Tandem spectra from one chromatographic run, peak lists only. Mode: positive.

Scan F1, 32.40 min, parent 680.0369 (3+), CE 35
peak_list = {444.297: 106, 478.211: 88, 591.497: 232, 598.593: 88, 626.876: 128, 630.350: 312, 636.337: 684, 668.535: 97, 787.295: 109, 796.258: 738, 798.209: 948, 852.826: 122, 853.786: 244, 862.330: 418, 887.995: 96, 897.284: 426, 953.871: 1000, 1961.004: 171}

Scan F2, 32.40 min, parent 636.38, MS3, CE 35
peak_list = {203.009: 97, 271.233: 51, 316.225: 332, 525.563: 68, 531.528: 1000, 549.813: 82, 559.899: 32, 569.060: 460, 569.786: 39, 570.582: 58, 593.165: 42, 598.598: 67, 607.106: 35, 618.438: 40, 620.920: 151, 621.636: 122, 625.071: 75, 626.868: 600}

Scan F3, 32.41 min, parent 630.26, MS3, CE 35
peak_list = {203.056: 235, 316.201: 86, 496.122: 119, 513.591: 155, 525.198: 426, 549.557: 80, 562.887: 75, 563.782: 142, 565.013: 178, 569.544: 445, 587.302: 137, 587.920: 148, 592.507: 209, 607.270: 84, 610.568: 156, 614.424: 251, 621.049: 1000, 624.744: 95}

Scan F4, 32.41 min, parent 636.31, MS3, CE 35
peak_list = {203.026: 69, 271.196: 68, 316.275: 352, 461.359: 37, 525.170: 54, 531.269: 1000, 555.493: 41, 562.813: 80, 569.060: 583, 570.274: 40, 575.510: 58, 592.343: 50, 598.721: 147, 615.794: 50, 621.006: 249, 621.731: 123, 624.414: 168, 626.997: 314}

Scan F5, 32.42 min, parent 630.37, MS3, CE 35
peak_list = {203.069: 161, 294.357: 123, 316.104: 728, 413.255: 99, 427.442: 84, 507.869: 269, 514.000: 113, 538.330: 162, 555.429: 165, 561.066: 104, 562.502: 245, 563.196: 134, 580.530: 159, 588.422: 224, 592.365: 307, 618.172: 207, 620.943: 1000, 621.662: 221}

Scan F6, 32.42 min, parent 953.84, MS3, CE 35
peak_list = {640.705: 66, 697.022: 98, 782.480: 37, 783.679: 35, 787.430: 188, 788.186: 66, 796.261: 1000, 797.076: 33, 852.547: 44, 853.381: 63, 888.391: 53, 910.436: 42, 935.490: 39, 936.874: 34, 939.698: 126}

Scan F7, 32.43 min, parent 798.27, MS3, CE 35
peak_list = {613.559: 31, 631.704: 118, 640.673: 1000, 641.559: 50, 682.674: 39, 767.560: 34, 780.411: 72, 784.443: 41, 789.081: 40}

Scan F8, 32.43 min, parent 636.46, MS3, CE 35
peak_list = {203.093: 169, 271.059: 89, 316.288: 417, 501.987: 39, 525.466: 192, 531.232: 1000, 531.875: 39, 563.197: 103, 569.061: 598, 592.624: 153, 598.604: 140, 615.905: 36, 620.840: 154, 621.701: 201, 624.270: 175, 625.044: 120, 626.477: 84, 627.109: 503}

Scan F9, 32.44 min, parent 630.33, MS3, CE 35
peak_list = {198.445: 108, 203.233: 132, 271.436: 90, 316.234: 217, 519.672: 159, 525.084: 1000, 525.850: 140, 531.986: 92, 557.439: 106, 558.558: 226, 562.753: 961, 564.021: 114, 569.454: 259, 580.797: 244, 583.218: 206, 592.601: 381, 615.332: 205, 620.978: 615}

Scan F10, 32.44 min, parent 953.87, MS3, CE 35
peak_list = {640.608: 46, 697.296: 84, 765.565: 35, 778.521: 39, 787.345: 258, 796.244: 1000, 798.093: 71, 798.898: 32, 831.824: 35, 852.778: 83, 854.814: 55, 931.643: 47, 940.093: 43}

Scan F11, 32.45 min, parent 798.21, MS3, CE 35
peak_list = {592.459: 43, 631.833: 74, 640.594: 1000, 697.185: 97, 789.662: 49}

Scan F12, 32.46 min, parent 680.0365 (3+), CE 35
peak_list = {531.371: 129, 569.102: 150, 591.515: 219, 627.267: 137, 630.391: 336, 636.453: 640, 668.687: 142, 796.318: 579, 797.113: 143, 798.259: 708, 853.749: 172, 862.051: 170, 862.712: 189, 888.358: 117, 897.108: 182, 897.805: 253, 953.873: 1000, 954.690: 222}

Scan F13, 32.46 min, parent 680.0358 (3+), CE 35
peak_list = {444.411: 87, 478.369: 67, 531.333: 86, 569.085: 65, 591.414: 129, 626.931: 136, 630.250: 199, 636.295: 455, 796.277: 530, 798.222: 696, 852.934: 78, 853.844: 195, 862.288: 257, 888.295: 132, 897.286: 455, 944.861: 64, 953.814: 1000, 1982.158: 306}

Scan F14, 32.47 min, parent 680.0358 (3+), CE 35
peak_list = {591.392: 158, 627.007: 222, 630.390: 383, 636.463: 909, 787.366: 150, 796.326: 651, 798.328: 1000, 799.294: 234, 853.548: 169, 854.239: 189, 862.373: 354, 888.339: 156, 897.135: 282, 897.814: 350, 953.855: 999, 954.825: 407, 1987.332: 220, 1989.581: 245}

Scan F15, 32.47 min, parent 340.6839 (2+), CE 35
peak_list = {120.001: 118, 207.173: 212, 235.048: 407, 282.192: 280, 296.146: 59, 317.754: 140, 331.776: 828, 446.337: 1000, 447.425: 104, 478.245: 196, 515.335: 36, 533.346: 646, 534.446: 59, 543.360: 90, 573.332: 31, 591.437: 657, 592.483: 101}

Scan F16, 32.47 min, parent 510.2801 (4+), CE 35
peak_list = {501.948: 31, 598.636: 70, 599.308: 31, 630.512: 129, 636.534: 1000, 796.317: 76, 1962.774: 43, 1993.441: 32}

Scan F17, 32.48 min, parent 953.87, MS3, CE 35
peak_list = {641.043: 39, 697.248: 80, 747.796: 38, 752.551: 40, 784.457: 36, 787.319: 118, 796.268: 1000, 797.122: 38, 798.477: 113, 843.826: 53, 852.625: 103, 854.891: 33, 888.324: 36, 905.299: 31, 939.641: 68}

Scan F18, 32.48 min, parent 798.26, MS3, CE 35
peak_list = {574.864: 38, 626.547: 38, 632.052: 242, 640.678: 1000, 682.714: 31, 697.143: 68, 758.018: 52, 784.111: 35, 789.187: 57}

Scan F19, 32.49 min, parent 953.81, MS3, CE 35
peak_list = {747.456: 49, 778.585: 40, 782.205: 49, 787.229: 227, 796.208: 1000, 852.468: 42, 854.435: 43, 887.731: 37, 896.899: 58, 910.447: 39, 922.869: 33, 931.346: 40, 944.891: 55}

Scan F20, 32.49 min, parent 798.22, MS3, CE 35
peak_list = {631.834: 85, 640.471: 1000, 641.143: 281, 683.214: 41, 697.190: 34, 741.529: 40, 789.090: 41}

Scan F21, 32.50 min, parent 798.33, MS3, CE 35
peak_list = {412.241: 32, 525.779: 37, 622.518: 53, 623.332: 38, 632.108: 162, 640.541: 1000, 641.201: 477, 683.527: 36, 696.918: 37, 703.146: 30, 741.648: 30, 780.786: 77, 788.615: 63}

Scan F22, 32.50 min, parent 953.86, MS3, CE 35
peak_list = {688.593: 49, 731.072: 39, 783.658: 54, 787.014: 117, 787.756: 168, 796.257: 1000, 797.161: 64, 798.432: 83, 845.601: 70, 852.967: 35, 897.532: 39, 899.101: 32, 910.304: 40, 931.996: 37, 939.735: 150}

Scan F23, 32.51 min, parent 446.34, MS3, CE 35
peak_list = {129.173: 38, 203.188: 77, 207.976: 50, 209.032: 60, 226.020: 600, 242.032: 38, 244.093: 737, 312.310: 31, 329.255: 261, 331.458: 110, 339.389: 409, 340.353: 78, 357.305: 1000, 428.312: 240, 429.265: 49}

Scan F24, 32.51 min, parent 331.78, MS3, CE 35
peak_list = {107.003: 68, 119.924: 945, 121.199: 75, 129.078: 109, 203.148: 261, 217.018: 138, 226.036: 36, 242.109: 124, 272.242: 273, 308.808: 525, 313.240: 82, 317.821: 554, 322.843: 345, 323.489: 1000}

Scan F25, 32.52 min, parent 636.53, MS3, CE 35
peak_list = {270.984: 109, 316.281: 297, 317.316: 66, 531.336: 1000, 532.240: 83, 555.379: 97, 562.573: 209, 568.904: 521, 575.053: 97, 586.774: 99, 598.661: 244, 610.453: 70, 615.734: 97, 620.781: 167, 624.375: 234, 625.261: 112, 627.019: 418, 627.732: 76}

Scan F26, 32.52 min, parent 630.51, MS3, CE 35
peak_list = {288.199: 107, 316.209: 125, 368.369: 86, 469.573: 186, 518.250: 86, 519.853: 129, 525.753: 518, 531.087: 312, 562.380: 183, 563.244: 364, 569.444: 375, 593.229: 464, 615.399: 183, 621.225: 1000, 622.046: 155}

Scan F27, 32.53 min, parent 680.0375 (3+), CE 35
peak_list = {444.307: 137, 630.245: 177, 630.904: 152, 636.419: 742, 796.073: 300, 796.756: 406, 798.254: 725, 853.726: 201, 862.133: 220, 862.934: 228, 888.228: 145, 897.281: 406, 898.233: 192, 953.865: 1000, 954.748: 393, 1970.535: 325, 1975.560: 229, 1990.370: 212}

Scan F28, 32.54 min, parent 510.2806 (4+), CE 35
peak_list = {598.722: 62, 630.549: 133, 636.487: 1000, 796.084: 56, 796.791: 33, 1951.407: 62}

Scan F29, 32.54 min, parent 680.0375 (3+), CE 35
peak_list = {569.294: 145, 626.931: 196, 630.247: 225, 630.913: 194, 636.517: 822, 668.689: 126, 796.318: 562, 797.257: 207, 798.049: 335, 798.696: 578, 853.886: 191, 862.076: 137, 862.746: 257, 897.059: 163, 897.770: 380, 953.903: 1000, 954.833: 381, 1966.773: 217}

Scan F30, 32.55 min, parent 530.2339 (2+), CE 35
peak_list = {201.050: 59, 381.384: 60, 430.316: 89, 442.805: 60, 463.410: 79, 472.451: 625, 481.449: 160, 521.271: 275, 521.933: 83, 726.347: 89, 761.490: 91, 772.545: 61, 799.325: 368, 800.405: 93, 859.417: 453, 860.487: 94, 912.439: 1000, 913.455: 192}

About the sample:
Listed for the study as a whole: food metagenome, blank sample
Instrument: LTQ-FT (Thermo Fisher Scientific)
Sample: organism: food metagenome; food: Yogurt
Study: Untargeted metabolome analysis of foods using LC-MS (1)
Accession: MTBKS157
